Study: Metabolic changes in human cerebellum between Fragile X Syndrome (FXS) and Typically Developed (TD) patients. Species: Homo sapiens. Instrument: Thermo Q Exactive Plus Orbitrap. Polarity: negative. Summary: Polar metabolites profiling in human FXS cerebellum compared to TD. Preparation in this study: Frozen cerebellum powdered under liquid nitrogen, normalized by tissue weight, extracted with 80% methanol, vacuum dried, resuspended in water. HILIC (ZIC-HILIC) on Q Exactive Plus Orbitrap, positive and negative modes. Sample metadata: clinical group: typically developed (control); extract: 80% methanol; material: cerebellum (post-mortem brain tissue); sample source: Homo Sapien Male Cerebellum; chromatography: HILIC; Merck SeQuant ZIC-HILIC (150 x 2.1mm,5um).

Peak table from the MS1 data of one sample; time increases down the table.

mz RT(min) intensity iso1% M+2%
98.938 8.65 2.9e4 - -
475.112 8.65 2.8e4 - -
307.008 8.66 1.4e5 - -
371.001 8.66 7.5e4 - -
488.163 8.66 6.2e4 29 -
337.063 8.66 6.0e4 - -
272.089 8.66 3.7e4 - -
250.093 8.66 3.7e4 - -
353.037 8.66 3.6e4 - -
372.996 8.66 2.8e4 - -
165.959 8.68 2.0e5 - -
84.008 8.68 2.0e5 - -
181.976 8.68 1.6e5 - -
202.981 8.68 1.2e5 - -
215.960 8.68 1.0e5 - -
335.075 8.68 6.0e4 9 32
213.078 8.68 5.2e4 - -
395.019 8.68 4.6e4 - -
586.058 8.68 4.0e4 40 -
304.115 8.68 3.8e4 - -
511.045 8.68 3.7e4 - -
331.055 8.68 1.1e5 - -
247.970 8.68 9.1e4 - -
147.042 8.70 2.3e5 - -
243.977 8.70 2.0e5 - -
210.910 8.70 1.7e5 - -
521.133 8.70 1.7e5 19 -
386.131 8.70 1.0e5 22 -
148.060 8.70 8.5e4 - -
234.987 8.70 6.2e4 - -
454.134 8.70 5.4e4 - -
236.030 8.70 5.3e4 - -
159.102 8.70 5.1e4 - -
147.954 8.70 5.1e4 - -
350.017 8.70 5.0e4 - -
543.115 8.70 4.9e4 - -
339.003 8.70 3.7e4 - -
405.066 8.70 3.1e4 - -
228.960 8.70 3.1e4 - -
139.006 8.70 2.8e4 - -
383.084 8.71 2.3e5 13 2
451.087 8.71 1.0e5 14 -
357.134 8.71 5.0e4 17 -
556.166 8.73 1.3e5 20 -
361.102 8.73 1.1e5 - -
417.022 8.73 1.1e5 - -
276.998 8.73 9.9e4 6 44
311.980 8.73 8.1e4 - -
399.058 8.73 7.9e4 - -
383.104 8.73 7.1e4 23 -
316.085 8.73 6.5e4 9 -
309.004 8.73 6.2e4 - -
564.075 8.73 5.9e4 - -
425.137 8.73 5.8e4 14 -
510.150 8.73 5.5e4 - -
293.099 8.73 5.3e4 - -
357.035 8.73 4.9e4 - -
419.017 8.73 4.8e4 13 -
632.078 8.73 4.1e4 26 53
500.233 8.73 3.0e4 20 -
414.126 8.73 2.8e4 - -
516.157 8.73 3.2e4 - -
110.984 8.75 2.1e5 - -
144.110 8.75 5.4e4 - -
467.061 8.75 4.3e4 - -
315.979 8.75 4.1e4 - -
248.974 8.75 3.2e4 - -
353.012 8.75 3.0e4 - -
223.028 8.75 2.9e4 - -
221.971 8.75 1.0e5 - -
271.972 8.77 2.1e5 - -
120.065 8.77 1.8e5 - -
275.964 8.77 1.4e5 - -
146.035 8.77 1.0e5 - -
201.965 8.77 8.1e4 - -
95.960 8.77 6.8e4 - -
96.976 8.77 5.8e4 - -
612.171 8.77 4.7e4 20 -
365.058 8.77 3.6e4 - -
83.013 8.77 2.9e4 - -
486.217 8.77 2.8e4 - -
326.041 8.77 2.8e4 - -
343.076 8.78 1.8e5 13 3
524.067 8.78 3.4e4 19 30
146.039 8.80 2.5e5 - -
129.055 8.80 2.1e5 - -
174.055 8.80 1.8e5 - -
130.086 8.80 1.8e5 - -
244.141 8.80 1.4e5 7 -
389.097 8.80 1.4e5 - -
397.115 8.80 1.2e5 14 -
411.079 8.80 1.1e5 11 -
245.062 8.80 1.1e5 - -
183.061 8.80 9.8e4 - -
185.118 8.80 9.0e4 - -
572.164 8.80 7.0e4 - -
427.053 8.80 6.7e4 - -
146.063 8.80 5.2e4 - -
223.969 8.80 3.5e4 - -
614.053 8.80 3.0e4 - -
329.112 8.80 2.3e5 13 -
377.014 8.80 4.3e4 - -
101.060 8.82 1.7e5 - -
220.974 8.82 5.9e4 - -
359.050 8.82 5.5e4 - -
372.075 8.82 3.9e4 - -
554.138 8.82 3.8e4 - -
323.092 8.82 3.7e4 - -
243.075 8.82 3.1e4 - -
454.172 8.82 2.8e4 - -
131.082 8.85 2.0e5 - -
349.089 8.85 1.7e5 22 18
131.034 8.85 1.5e5 - -
152.011 8.85 9.6e4 - -
168.042 8.85 8.1e4 - -
113.060 8.85 4.8e4 - -
246.063 8.85 3.5e4 - -
267.072 8.85 1.7e5 - -
510.052 8.85 4.0e4 21 37
371.071 8.87 2.1e5 - -
122.984 8.87 1.4e5 - -
274.152 8.87 1.1e5 - -
357.107 8.87 9.2e4 9 -
532.156 8.87 7.5e4 16 -
95.979 8.87 6.7e4 - -
387.045 8.87 5.7e4 12 -
187.024 8.87 4.4e4 - -
72.008 8.87 4.0e4 - -
336.001 8.87 4.0e4 - -
385.129 8.87 3.3e4 - -
356.985 8.87 3.2e4 - -
291.951 8.87 2.8e4 - -
228.064 8.87 1.6e5 - -
196.022 8.89 1.3e5 - -
301.066 8.89 8.2e4 8 -
132.023 8.89 8.1e4 - -
364.993 8.89 4.0e4 - -
228.976 8.89 3.3e4 - -
546.065 8.89 2.9e4 25 52
496.036 8.90 6.5e4 - -
627.123 8.90 3.3e4 23 -
329.061 8.92 2.0e5 10 -
100.932 8.92 1.7e5 - -
134.033 8.92 1.5e5 - -
362.998 8.92 1.0e5 - -
315.097 8.92 1.0e5 5 -
209.953 8.92 9.6e4 - -
143.959 8.92 9.2e4 - -
247.039 8.92 4.5e4 - -
164.115 8.92 4.3e4 - -
300.049 8.92 1.7e5 12 -
345.034 8.92 5.0e4 - -
174.055 8.94 9.1e4 - -
160.060 8.94 6.6e4 - -
162.957 8.94 6.4e4 - -
182.988 8.94 4.1e4 - -
498.031 8.94 2.8e4 - -
321.984 8.94 6.2e4 - -
185.056 8.96 1.9e5 - -
558.065 8.96 8.0e4 26 -
133.026 8.96 7.8e4 - -
233.955 8.96 7.3e4 - -
89.042 8.96 6.3e4 - -
101.933 8.96 4.3e4 - -
324.981 8.96 3.6e4 - -
235.039 8.96 2.9e4 - -
211.953 8.96 2.8e4 - -
504.054 8.97 3.8e4 21 33
125.964 8.99 1.7e5 - -
116.920 8.99 3.7e4 - -
141.980 8.99 3.5e4 - -
334.126 8.99 7.3e4 12 -
272.054 8.99 4.7e4 - -
394.135 8.99 3.2e4 - -
143.070 9.01 1.4e5 - -
232.955 9.01 1.3e5 - -
302.993 9.01 1.2e5 16 -
144.975 9.01 9.2e4 - -
171.006 9.01 9.1e4 - -
303.024 9.01 7.8e4 - -
229.961 9.01 7.7e4 - -
186.040 9.01 5.7e4 - -
91.029 9.01 5.2e4 - -
416.190 9.01 3.8e4 - -
344.965 9.01 3.2e4 - -
110.024 9.01 3.0e4 - -
235.951 9.01 3.0e4 - -
339.040 9.02 2.2e5 15 -
342.970 9.02 7.2e4 - -
282.157 9.02 3.2e4 - -
154.011 9.04 2.4e5 - -
117.018 9.04 2.1e5 - -
169.985 9.04 6.9e4 - -
346.072 9.04 6.7e4 20 -
194.004 9.04 4.8e4 - -
199.072 9.04 4.1e4 - -
199.097 9.04 3.6e4 - -
172.142 9.04 3.5e4 - -
474.147 9.04 2.8e4 - -
229.012 9.04 3.1e4 - -
